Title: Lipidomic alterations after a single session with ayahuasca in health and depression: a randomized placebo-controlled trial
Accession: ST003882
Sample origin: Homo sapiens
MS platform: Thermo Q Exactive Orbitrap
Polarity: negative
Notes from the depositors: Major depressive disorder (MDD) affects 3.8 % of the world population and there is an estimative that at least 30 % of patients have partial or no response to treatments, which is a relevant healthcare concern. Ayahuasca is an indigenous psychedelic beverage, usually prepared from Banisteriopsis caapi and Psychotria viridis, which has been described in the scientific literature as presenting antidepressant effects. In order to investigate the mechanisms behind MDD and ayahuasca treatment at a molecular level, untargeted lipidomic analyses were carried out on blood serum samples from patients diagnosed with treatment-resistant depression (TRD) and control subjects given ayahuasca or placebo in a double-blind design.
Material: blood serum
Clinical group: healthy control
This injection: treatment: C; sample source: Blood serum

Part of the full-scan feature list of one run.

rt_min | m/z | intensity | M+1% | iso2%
8.75 | 392.309 | 1.4e5 | - | -
8.75 | 180.067 | 1.2e5 | - | -
8.76 | 484.265 | 3.7e5 | - | -
8.76 | 465.050 | 2.5e5 | - | -
8.76 | 640.265 | 2.5e5 | - | -
8.76 | 259.155 | 1.9e5 | - | -
8.76 | 116.204 | 1.9e5 | - | -
8.76 | 415.233 | 1.5e5 | - | -
8.76 | 215.129 | 1.3e5 | - | -
8.76 | 112.982 | 1.3e5 | - | -
8.76 | 159.975 | 1.1e5 | - | -
8.77 | 463.328 | 2.5e5 | - | -
8.77 | 271.228 | 1.9e5 | - | -
8.77 | 621.262 | 1.8e5 | - | -
8.77 | 415.198 | 1.8e5 | - | -
8.77 | 224.993 | 1.6e5 | - | -
8.79 | 465.031 | 3.2e5 | - | -
8.79 | 681.302 | 2.7e5 | - | -
8.79 | 442.979 | 2.0e5 | - | -
8.79 | 379.252 | 1.8e5 | - | -
8.79 | 315.181 | 1.7e5 | - | -
8.79 | 479.306 | 1.6e5 | - | -
8.79 | 227.129 | 1.3e5 | - | -
8.79 | 139.076 | 1.1e5 | - | -
8.80 | 521.277 | 3.5e5 | - | -
8.80 | 691.560 | 3.0e5 | - | -
8.80 | 665.317 | 2.4e5 | - | -
8.80 | 913.556 | 2.3e5 | - | -
8.80 | 657.371 | 2.3e5 | - | -
8.80 | 257.103 | 2.2e5 | - | -
8.80 | 336.964 | 2.1e5 | - | -
8.80 | 466.580 | 2.0e5 | - | -
8.80 | 248.080 | 2.0e5 | - | -
8.80 | 300.081 | 2.0e5 | - | -
8.80 | 445.243 | 1.8e5 | - | -
8.80 | 629.339 | 1.8e5 | - | -
8.80 | 141.061 | 1.7e5 | - | -
8.80 | 116.579 | 1.7e5 | - | -
8.81 | 217.013 | 3.6e5 | - | -
8.81 | 364.985 | 2.7e5 | - | -
8.81 | 157.050 | 1.8e5 | - | -
8.81 | 201.077 | 1.7e5 | - | -
8.81 | 158.989 | 1.4e5 | - | -
8.81 | 437.399 | 1.3e5 | - | -
8.81 | 643.355 | 1.2e5 | - | -
8.82 | 137.027 | 4.0e5 | - | -
8.82 | 861.549 | 3.6e5 | - | -
8.82 | 621.207 | 2.6e5 | - | -
8.82 | 698.329 | 2.5e5 | - | -
8.82 | 448.291 | 1.9e5 | - | -
8.82 | 285.207 | 1.7e5 | - | -
8.82 | 255.124 | 1.4e5 | - | -
8.82 | 229.144 | 1.4e5 | - | -
8.82 | 241.181 | 1.4e5 | - | -
8.83 | 156.998 | 2.4e5 | - | -
8.83 | 257.139 | 2.1e5 | - | -
8.83 | 140.972 | 2.0e5 | - | -
8.83 | 300.262 | 1.5e5 | - | -
8.83 | 279.039 | 1.5e5 | - | -
8.83 | 301.166 | 1.5e5 | - | -
8.85 | 387.026 | 3.4e5 | - | -
8.85 | 100.934 | 1.9e5 | - | -
8.85 | 496.342 | 1.5e5 | - | -
8.85 | 305.161 | 1.3e5 | - | -
8.85 | 209.004 | 1.3e5 | - | -
8.86 | 203.029 | 2.1e5 | - | -
8.86 | 418.914 | 2.0e5 | - | -
8.86 | 509.315 | 1.7e5 | - | -
8.86 | 173.082 | 1.7e5 | - | -
8.86 | 217.108 | 1.7e5 | - | -
8.86 | 520.351 | 1.6e5 | - | -
8.86 | 293.891 | 1.3e5 | - | -
8.86 | 245.103 | 1.2e5 | - | -
8.86 | 126.987 | 1.2e5 | - | -
8.86 | 122.033 | 9.0e4 | - | -
8.87 | 185.028 | 2.9e5 | - | -
8.87 | 529.269 | 2.0e5 | - | -
8.87 | 567.224 | 1.9e5 | - | -
8.87 | 186.114 | 1.6e5 | - | -
8.87 | 433.317 | 1.6e5 | - | -
8.87 | 408.287 | 1.5e5 | - | -
8.87 | 283.192 | 1.4e5 | - | -
8.88 | 441.018 | 2.2e5 | - | -
8.88 | 366.270 | 2.2e5 | - | -
8.88 | 216.917 | 2.0e5 | - | -
8.88 | 209.969 | 1.8e5 | - | -
8.88 | 475.254 | 1.6e5 | - | -
8.88 | 378.059 | 1.5e5 | - | -
8.89 | 141.011 | 3.1e5 | - | -
8.89 | 331.140 | 2.4e5 | - | -
8.89 | 437.026 | 1.8e5 | - | -
8.89 | 425.365 | 1.7e5 | - | -
8.89 | 387.329 | 1.5e5 | - | -
8.89 | 113.061 | 1.4e5 | - | -
8.89 | 118.041 | 1.1e5 | - | -
8.89 | 197.963 | 1.1e5 | - | -
8.91 | 565.267 | 1.9e5 | - | -
8.91 | 141.092 | 1.7e5 | - | -
8.91 | 345.228 | 1.2e5 | - | -
8.91 | 313.130 | 9.2e4 | - | -
8.92 | 479.306 | 1.7e5 | - | -
8.92 | 687.309 | 1.6e5 | - | -
8.92 | 417.250 | 1.6e5 | - | -
8.92 | 345.156 | 1.4e5 | - | -
8.92 | 269.013 | 1.4e5 | - | -
8.92 | 163.040 | 1.3e5 | - | -
8.92 | 268.901 | 1.1e5 | - | -
8.92 | 356.965 | 1.1e5 | - | -
8.93 | 597.218 | 2.1e5 | - | -
8.93 | 331.177 | 1.6e5 | - | -
8.93 | 259.119 | 1.6e5 | - | -
8.93 | 203.982 | 1.4e5 | - | -
8.93 | 169.017 | 1.3e5 | - | -
8.94 | 542.300 | 3.3e5 | - | -
8.94 | 241.145 | 2.3e5 | - | -
8.94 | 271.119 | 2.1e5 | - | -
8.94 | 387.203 | 1.7e5 | - | -
8.94 | 227.129 | 1.5e5 | - | -
8.94 | 358.945 | 1.3e5 | - | -
8.94 | 387.274 | 1.0e5 | - | -
8.94 | 145.087 | 1.0e5 | - | -
8.95 | 686.568 | 2.4e5 | - | -
8.95 | 125.097 | 1.7e5 | - | -
8.97 | 519.349 | 3.3e5 | - | -
8.97 | 621.261 | 2.3e5 | - | -
8.97 | 629.301 | 2.3e5 | - | -
8.97 | 415.198 | 1.8e5 | - | -
8.97 | 203.029 | 1.7e5 | - | -
8.97 | 271.228 | 1.6e5 | - | -
8.97 | 433.209 | 1.5e5 | - | -
8.97 | 371.170 | 1.3e5 | - | -
8.98 | 558.302 | 2.3e5 | - | -
8.98 | 532.286 | 2.3e5 | - | -
8.98 | 174.992 | 2.1e5 | - | -
8.98 | 390.914 | 1.6e5 | - | -
8.98 | 122.033 | 1.4e5 | - | -
8.98 | 448.997 | 1.4e5 | - | -
8.98 | 224.993 | 1.3e5 | - | -
8.99 | 616.272 | 3.5e5 | - | -
8.99 | 187.098 | 2.4e5 | - | -
8.99 | 318.995 | 2.2e5 | - | -
8.99 | 403.270 | 1.6e5 | - | -
8.99 | 183.033 | 1.5e5 | - | -
8.99 | 425.364 | 1.4e5 | - | -
8.99 | 156.005 | 1.1e5 | - | -
9.00 | 766.288 | 3.0e5 | - | -
9.00 | 460.331 | 2.5e5 | - | -
9.00 | 466.265 | 2.2e5 | - | -
9.00 | 853.534 | 1.9e5 | - | -
9.00 | 255.949 | 1.8e5 | - | -
9.00 | 301.011 | 1.5e5 | - | -
9.01 | 239.129 | 2.2e5 | - | -
9.01 | 202.997 | 1.8e5 | - | -
9.01 | 629.339 | 1.4e5 | - | -
9.01 | 394.981 | 1.4e5 | - | -
9.01 | 215.129 | 1.3e5 | - | -
9.03 | 564.344 | 4.0e5 | - | -
9.03 | 563.276 | 3.5e5 | - | -
9.03 | 548.314 | 2.6e5 | - | -
9.03 | 776.615 | 2.4e5 | - | -
9.03 | 442.980 | 1.8e5 | - | -
9.03 | 375.203 | 1.5e5 | - | -
9.03 | 301.077 | 1.3e5 | - | -
9.03 | 317.197 | 1.2e5 | - | -
9.04 | 545.284 | 3.3e5 | - | -
9.04 | 116.328 | 2.7e5 | - | -
9.04 | 731.477 | 2.0e5 | - | -
9.04 | 747.329 | 1.8e5 | - | -
9.04 | 741.296 | 1.7e5 | - | -
9.04 | 375.166 | 1.6e5 | - | -
9.04 | 434.860 | 1.5e5 | - | -
9.04 | 311.901 | 1.5e5 | - | -
9.04 | 162.020 | 1.4e5 | - | -
9.04 | 192.139 | 1.2e5 | - | -
9.05 | 228.045 | 2.9e5 | - | -
9.05 | 211.134 | 2.5e5 | - | -
9.05 | 855.592 | 2.4e5 | - | -
9.05 | 364.986 | 2.2e5 | - | -
9.05 | 156.998 | 2.1e5 | - | -
9.05 | 243.160 | 1.7e5 | - | -
9.05 | 200.945 | 1.7e5 | - | -
9.05 | 633.494 | 1.6e5 | - | -
9.05 | 378.059 | 1.4e5 | - | -
9.06 | 521.279 | 2.6e5 | - | -
9.06 | 693.302 | 2.5e5 | - | -
9.06 | 101.061 | 2.5e5 | - | -
9.06 | 314.980 | 1.6e5 | - | -
9.06 | 423.384 | 1.6e5 | - | -
9.06 | 141.062 | 1.5e5 | - | -
9.06 | 275.150 | 1.3e5 | - | -
9.07 | 694.247 | 2.9e5 | - | -
9.07 | 625.287 | 2.1e5 | - | -
9.07 | 300.081 | 2.0e5 | - | -
9.07 | 717.462 | 2.0e5 | - | -
9.07 | 466.577 | 1.8e5 | - | -
9.07 | 196.994 | 1.4e5 | - | -
9.07 | 245.997 | 1.1e5 | - | -
9.09 | 215.129 | 1.7e5 | - | -
9.09 | 173.118 | 1.5e5 | - | -
9.09 | 428.915 | 1.4e5 | - | -
